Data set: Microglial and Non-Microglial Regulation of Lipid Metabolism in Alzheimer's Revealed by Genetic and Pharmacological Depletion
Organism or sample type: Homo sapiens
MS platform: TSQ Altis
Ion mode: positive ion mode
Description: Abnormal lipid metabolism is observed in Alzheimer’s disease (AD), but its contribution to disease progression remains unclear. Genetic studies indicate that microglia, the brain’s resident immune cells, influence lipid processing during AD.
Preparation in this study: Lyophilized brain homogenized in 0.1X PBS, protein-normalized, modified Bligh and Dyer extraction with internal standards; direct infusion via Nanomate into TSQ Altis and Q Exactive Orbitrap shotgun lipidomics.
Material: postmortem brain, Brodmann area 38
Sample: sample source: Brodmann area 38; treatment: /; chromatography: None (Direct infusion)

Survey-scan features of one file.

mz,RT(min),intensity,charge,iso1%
824.1,5.62,3.0e5,-,-
624.7,5.62,2.9e5,-,-
966.6,5.62,2.9e5,1,95
687.5,5.62,2.8e5,-,-
883.7,5.62,2.8e5,-,-
626.3,5.62,2.8e5,-,-
643.0,5.62,2.6e5,-,-
918.5,5.64,4.1e5,-,-
733.5,5.64,3.8e5,-,-
731.1,5.65,6.4e5,-,-
974.2,5.65,3.5e5,-,-
691.5,5.65,3.2e5,-,-
745.3,5.65,3.0e5,-,-
629.9,5.65,3.0e5,-,-
859.7,5.65,2.9e5,-,-
633.1,5.65,2.8e5,-,-
665.4,5.65,2.7e5,-,-
969.4,5.66,3.8e5,-,-
710.9,5.66,3.5e5,-,-
657.6,5.66,3.1e5,-,-
709.6,5.68,4.3e5,-,-
647.9,5.68,3.2e5,-,-
615.7,5.68,2.8e5,-,-
728.2,5.68,2.7e5,-,-
870.6,5.69,4.9e5,-,-
628.1,5.69,3.4e5,-,-
671.5,5.69,2.8e5,-,-
617.3,5.69,2.7e5,-,-
854.6,5.70,7.7e5,-,-
629.4,5.70,5.1e5,-,-
748.0,5.70,4.0e5,-,-
654.6,5.70,3.1e5,-,-
628.6,5.70,3.1e5,-,-
650.4,5.70,3.1e5,-,-
958.0,5.72,4.0e5,-,-
730.4,5.72,3.9e5,-,-
718.3,5.72,2.8e5,-,-
667.1,5.72,2.7e5,-,-
979.3,5.72,2.7e5,-,-
698.3,5.72,2.6e5,-,-
